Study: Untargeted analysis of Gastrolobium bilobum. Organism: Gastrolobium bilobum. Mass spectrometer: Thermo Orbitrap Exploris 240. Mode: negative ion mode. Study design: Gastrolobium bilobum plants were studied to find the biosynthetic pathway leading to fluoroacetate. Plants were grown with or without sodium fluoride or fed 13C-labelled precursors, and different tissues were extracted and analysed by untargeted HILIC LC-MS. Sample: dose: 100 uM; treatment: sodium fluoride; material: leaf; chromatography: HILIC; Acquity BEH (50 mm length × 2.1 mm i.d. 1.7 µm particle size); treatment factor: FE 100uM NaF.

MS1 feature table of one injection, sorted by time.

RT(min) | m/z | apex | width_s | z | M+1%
0.94 | 433.2081 | 2.7e5 | 3 | 1 | 25
0.94 | 449.2030 | 5.8e4 | 2 | - | -
0.94 | 171.9469 | 5.7e4 | 2 | - | -
0.95 | 111.0087 | 5.1e5 | 1 | - | -
0.95 | 173.0819 | 1.2e5 | 3 | - | -
0.96 | 349.0777 | 8.1e4 | 3 | - | -
0.96 | 253.0313 | 1.2e5 | 2 | - | -
0.97 | 273.9423 | 7.3e4 | 2 | - | -
0.97 | 91.0071 | 2.9e5 | 5 | - | -
0.97 | 90.9999 | 2.8e5 | 1 | - | -
0.97 | 345.9634 | 6.7e4 | 2 | - | -
0.98 | 93.0206 | 1.7e5 | 2 | - | -
0.98 | 68.0142 | 5.6e4 | 3 | - | -
0.98 | 292.0311 | 6.8e5 | 6 | - | -
0.98 | 318.0287 | 1.3e5 | 2 | - | -
0.98 | 280.9158 | 8.8e4 | 4 | - | -
0.98 | 63.5043 | 6.6e4 | 2 | - | -
0.98 | 281.0990 | 2.0e5 | 3 | - | -
0.98 | 183.9865 | 6.5e4 | 2 | - | -
0.98 | 91.0094 | 1.2e5 | 1 | - | -
0.98 | 142.9947 | 6.0e4 | 1 | - | -
0.99 | 57.0346 | 4.3e5 | 2 | - | -
0.99 | 307.9348 | 1.2e5 | 4 | - | -
0.99 | 63.5042 | 8.6e4 | 1 | - | -
0.99 | 99.9259 | 6.2e4 | 3 | - | -
0.99 | 257.9868 | 1.5e5 | 3 | - | -
0.99 | 177.0679 | 1.3e5 | 2 | - | -
0.99 | 414.1018 | 1.0e5 | 3 | - | -
0.99 | 134.0438 | 8.6e4 | 1 | - | -
0.99 | 241.9999 | 8.4e4 | 2 | - | -
0.99 | 313.9376 | 7.4e4 | 1 | - | -
0.99 | 231.0095 | 1.1e5 | 3 | - | -
0.99 | 405.0063 | 1.0e5 | 2 | - | -
0.99 | 402.9496 | 7.5e4 | 1 | - | -
0.99 | 56.7494 | 6.4e4 | 1 | - | -
1.00 | 176.8173 | 1.9e5 | 1 | - | -
1.00 | 412.1360 | 1.8e5 | 1 | - | -
1.00 | 286.0908 | 1.6e5 | 3 | - | -
1.00 | 316.0553 | 1.0e5 | 2 | - | -
1.00 | 219.0213 | 9.6e4 | 1 | - | -
1.00 | 399.9351 | 7.8e4 | 2 | - | -
1.00 | 61.9891 | 6.2e4 | 1 | - | -
1.00 | 362.8754 | 5.9e4 | 1 | - | -
1.00 | 230.9994 | 3.0e5 | 6 | - | -
1.00 | 178.8152 | 2.4e5 | 5 | - | -
1.00 | 113.9911 | 1.1e5 | 2 | - | -
1.00 | 131.0259 | 1.1e5 | 2 | - | -
1.00 | 61.9895 | 9.2e4 | 2 | - | -
1.00 | 160.0615 | 9.0e4 | 2 | - | -
1.00 | 129.0224 | 8.7e4 | 2 | - | -
1.00 | 254.0378 | 1.3e5 | 4 | - | -
1.00 | 91.0072 | 3.0e5 | 6 | - | -
1.00 | 308.9555 | 2.0e5 | 6 | - | -
1.00 | 259.0320 | 1.5e5 | 1 | - | -
1.00 | 101.9338 | 1.4e5 | 9 | - | -
1.01 | 365.0720 | 6.5e5 | 5 | 1 | 23
1.01 | 230.0061 | 4.2e5 | 6 | - | -
1.01 | 232.0033 | 1.7e5 | 2 | - | -
1.01 | 352.0887 | 1.7e5 | 3 | - | -
1.01 | 101.0139 | 1.5e5 | 6 | - | -
1.01 | 337.0189 | 9.0e4 | 4 | - | -
1.01 | 71.0138 | 5.6e5 | 2 | - | -
1.01 | 331.9478 | 5.1e5 | 5 | - | -
1.01 | 254.0293 | 2.8e5 | 4 | - | -
1.01 | 183.9918 | 8.8e4 | 3 | - | -
1.01 | 68.0016 | 1.2e5 | 2 | - | -
1.01 | 177.0225 | 1.1e5 | 1 | - | -
1.01 | 180.8130 | 1.1e5 | 3 | - | -
1.01 | 63.5043 | 9.9e4 | 2 | - | -
1.01 | 365.0602 | 1.5e5 | 2 | - | -
1.01 | 132.9918 | 1.3e5 | 1 | - | -
1.01 | 191.0141 | 1.3e5 | 2 | - | -
1.02 | 182.9701 | 2.9e5 | 6 | - | -
1.02 | 275.9537 | 2.6e5 | 4 | - | -
1.02 | 418.9551 | 1.7e5 | 3 | - | -
1.02 | 189.0041 | 1.7e5 | 4 | - | -
1.02 | 274.9591 | 1.2e5 | 1 | - | -
1.02 | 405.0944 | 2.7e5 | 2 | - | -
1.02 | 172.9993 | 1.9e5 | 2 | - | -
1.02 | 405.0061 | 1.5e5 | 2 | - | -
1.02 | 59.0133 | 1.2e5 | 1 | - | -
1.02 | 239.0148 | 1.0e5 | 2 | - | -
1.02 | 78.9190 | 4.4e5 | 3 | - | -
1.02 | 222.7649 | 4.0e5 | 4 | - | -
1.02 | 415.0130 | 2.2e5 | 5 | - | -
1.02 | 173.0456 | 2.1e5 | 4 | - | -
1.02 | 367.0884 | 1.9e5 | 4 | - | -
1.02 | 356.0128 | 1.8e5 | 8 | - | -
1.03 | 291.9468 | 2.1e5 | 4 | - | -
1.03 | 102.0194 | 8.9e4 | 4 | - | -
1.03 | 425.0033 | 2.8e5 | 4 | - | -
1.03 | 131.0258 | 2.1e5 | 4 | - | -
1.03 | 371.0314 | 1.9e5 | 2 | - | -
1.03 | 309.0464 | 3.8e5 | 5 | - | -
1.03 | 273.9560 | 3.0e5 | 3 | - | -
1.03 | 146.9660 | 1.4e5 | 1 | - | -
1.03 | 435.9582 | 4.1e5 | 3 | - | -
1.03 | 348.0150 | 2.1e5 | 4 | - | -
1.03 | 280.0311 | 1.8e5 | 5 | - | -
1.03 | 113.9906 | 1.2e5 | 1 | - | -
